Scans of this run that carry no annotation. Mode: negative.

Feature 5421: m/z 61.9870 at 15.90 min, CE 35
mz	61.9950	61.9872	61.9615
relative abundance	166	1000	6

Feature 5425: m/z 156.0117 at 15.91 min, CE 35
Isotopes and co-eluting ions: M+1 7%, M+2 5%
mz	156.0116	92.0494	79.9800	78.9721
relative abundance	1000	679	54	43

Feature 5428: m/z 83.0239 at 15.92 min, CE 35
mz	83.0239	68.0005	51.9053
relative abundance	1000	22	15

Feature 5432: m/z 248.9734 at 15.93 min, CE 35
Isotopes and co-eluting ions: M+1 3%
mz	248.9733	217.7149
relative abundance	1000	12

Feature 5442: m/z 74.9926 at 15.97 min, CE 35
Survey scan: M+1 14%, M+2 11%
mz	74.9926	59.9661	54.9999
relative abundance	1000	34	6

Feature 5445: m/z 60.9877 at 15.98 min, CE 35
mz	60.9919
relative abundance	1000

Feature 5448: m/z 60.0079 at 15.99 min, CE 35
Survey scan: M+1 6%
mz	60.0079	59.9841
relative abundance	1000	596

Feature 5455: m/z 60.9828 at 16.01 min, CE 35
mz	60.9919
relative abundance	1000

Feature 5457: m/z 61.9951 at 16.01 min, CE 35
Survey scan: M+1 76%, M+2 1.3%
mz	61.9951	61.9871
relative abundance	185	1000

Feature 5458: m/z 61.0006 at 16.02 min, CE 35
mz	60.9919
relative abundance	1000

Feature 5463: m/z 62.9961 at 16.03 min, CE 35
mz	62.9961
relative abundance	1000

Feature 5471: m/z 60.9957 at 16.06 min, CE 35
mz	60.9918
relative abundance	1000

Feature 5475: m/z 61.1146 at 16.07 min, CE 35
mz	60.9919
relative abundance	1000

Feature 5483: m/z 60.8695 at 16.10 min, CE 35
mz	60.9919
relative abundance	1000

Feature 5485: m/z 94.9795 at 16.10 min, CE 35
mz	94.9794	76.9688
relative abundance	481	1000

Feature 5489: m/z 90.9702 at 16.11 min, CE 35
mz	90.9702	84.8892	75.9610	74.9896	64.0180	59.9661	56.0779	50.0024
relative abundance	1000	22	33	693	24	84	21	175

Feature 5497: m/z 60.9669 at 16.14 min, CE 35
mz	60.9919
relative abundance	1000

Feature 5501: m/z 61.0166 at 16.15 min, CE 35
mz	60.9919
relative abundance	1000

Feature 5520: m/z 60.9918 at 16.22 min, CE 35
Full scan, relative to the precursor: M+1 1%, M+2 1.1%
mz	60.9919
relative abundance	1000

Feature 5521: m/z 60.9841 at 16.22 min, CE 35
mz	60.9919
relative abundance	1000

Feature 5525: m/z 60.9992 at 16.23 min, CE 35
mz	60.9919
relative abundance	1000

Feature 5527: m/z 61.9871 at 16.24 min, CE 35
mz	61.9951	61.9871
relative abundance	177	1000

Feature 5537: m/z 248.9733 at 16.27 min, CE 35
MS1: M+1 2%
mz	248.9732	217.7215
relative abundance	1000	11

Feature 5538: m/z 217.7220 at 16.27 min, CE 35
mz	173.5099	125.2007	124.6402	107.2965	77.8218	76.9221	74.3868	68.9913	64.2767	53.4414
relative abundance	1000	852	769	894	927	804	925	896	885	809

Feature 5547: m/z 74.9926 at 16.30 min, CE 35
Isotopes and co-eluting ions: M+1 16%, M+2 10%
mz	74.9926	68.9990	59.9660
relative abundance	1000	7	26

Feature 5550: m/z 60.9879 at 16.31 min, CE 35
mz	60.9919
relative abundance	1000

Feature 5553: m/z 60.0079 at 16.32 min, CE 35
mz	60.0079	59.9841
relative abundance	1000	584

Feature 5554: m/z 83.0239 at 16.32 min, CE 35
mz	83.0239	55.0176
relative abundance	1000	21

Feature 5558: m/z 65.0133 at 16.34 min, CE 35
mz	65.0133	55.5172	51.6053
relative abundance	1000	18	17

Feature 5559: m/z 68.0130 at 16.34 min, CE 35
mz	68.0129	65.9974	63.5912	61.5741	58.7733	54.2700	53.9081	53.7914	50.0024
relative abundance	1000	41	41	35	40	36	42	38	745

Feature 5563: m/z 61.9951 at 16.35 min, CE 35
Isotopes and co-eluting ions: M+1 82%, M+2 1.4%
mz	61.9950	61.9871
relative abundance	174	1000

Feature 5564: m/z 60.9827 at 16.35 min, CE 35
mz	60.9919
relative abundance	1000

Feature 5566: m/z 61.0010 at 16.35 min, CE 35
mz	60.9919
relative abundance	1000

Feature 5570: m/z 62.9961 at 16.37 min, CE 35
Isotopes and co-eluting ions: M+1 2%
mz	62.9961
relative abundance	1000

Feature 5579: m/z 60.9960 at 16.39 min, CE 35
mz	60.9918	60.9672
relative abundance	1000	6

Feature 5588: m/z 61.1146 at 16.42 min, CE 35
mz	60.9919	60.9669
relative abundance	1000	5

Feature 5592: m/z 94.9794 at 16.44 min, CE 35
mz	94.9794	76.9688
relative abundance	460	1000

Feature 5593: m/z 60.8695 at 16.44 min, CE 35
mz	60.9919
relative abundance	1000

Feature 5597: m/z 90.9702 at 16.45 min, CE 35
mz	90.9701	74.9895	64.0180	59.9660	53.9221	50.0024
relative abundance	1000	830	56	66	27	242

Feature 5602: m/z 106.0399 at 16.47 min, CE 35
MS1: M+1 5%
mz	106.0399	92.0393	87.0977	65.0133	64.0180	62.0862	58.0064	50.0613
relative abundance	1000	11	11	196	139	12	11	12

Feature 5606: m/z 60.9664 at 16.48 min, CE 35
mz	60.9919
relative abundance	1000

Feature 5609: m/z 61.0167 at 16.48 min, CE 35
mz	60.9919
relative abundance	1000

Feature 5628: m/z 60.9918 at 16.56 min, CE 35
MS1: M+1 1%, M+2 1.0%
mz	60.9919
relative abundance	1000

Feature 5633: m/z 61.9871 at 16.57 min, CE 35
mz	61.9950	61.9871
relative abundance	175	1000

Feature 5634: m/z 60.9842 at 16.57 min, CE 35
mz	60.9919	60.9668
relative abundance	1000	5

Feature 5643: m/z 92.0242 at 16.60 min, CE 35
mz	92.0242	78.0891	75.9892	65.0133	51.9256	50.0023
relative abundance	631	69	85	1000	90	95

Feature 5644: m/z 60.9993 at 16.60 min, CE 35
mz	60.9919
relative abundance	1000

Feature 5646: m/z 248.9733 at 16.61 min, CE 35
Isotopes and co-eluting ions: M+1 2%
mz	248.9732	217.7163
relative abundance	1000	13

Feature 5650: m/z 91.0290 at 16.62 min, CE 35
mz	91.0290	79.0385	78.9116	75.9611	74.9895	64.0180	59.9660	50.0024
relative abundance	777	31	33	48	1000	39	84	333

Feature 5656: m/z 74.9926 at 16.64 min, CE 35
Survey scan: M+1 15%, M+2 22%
mz	74.9926	59.9661
relative abundance	1000	27

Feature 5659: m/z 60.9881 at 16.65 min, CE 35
mz	60.9919
relative abundance	1000

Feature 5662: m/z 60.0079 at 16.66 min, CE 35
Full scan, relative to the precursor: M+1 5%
mz	60.0328	60.0078	59.9840
relative abundance	6	1000	770

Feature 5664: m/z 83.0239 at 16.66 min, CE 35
mz	83.0239	65.3227	55.5105
relative abundance	1000	22	21

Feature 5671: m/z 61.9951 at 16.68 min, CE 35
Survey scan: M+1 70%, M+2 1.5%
mz	61.9950	61.9871
relative abundance	177	1000

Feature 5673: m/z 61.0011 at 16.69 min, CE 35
mz	60.9919
relative abundance	1000

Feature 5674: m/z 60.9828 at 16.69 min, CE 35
mz	60.9919
relative abundance	1000

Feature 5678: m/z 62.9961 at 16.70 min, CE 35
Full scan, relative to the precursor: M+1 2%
mz	62.9961
relative abundance	1000

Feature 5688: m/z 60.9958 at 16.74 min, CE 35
mz	60.9919
relative abundance	1000

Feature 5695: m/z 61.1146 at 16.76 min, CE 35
mz	60.9919	60.9665
relative abundance	1000	6

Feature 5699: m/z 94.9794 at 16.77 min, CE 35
mz	94.9794	76.9688
relative abundance	465	1000

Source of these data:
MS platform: Thermo Scientific Q Exactive
Run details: run type: pooled QC; has internal standards: FALSE; lc column type: HILIC; dilution factor: 1; Pooled; ms instrument: QE HF Orbitrap
Dataset: Glycine betaine uptake and metabolism in marine microbial communities
Accession: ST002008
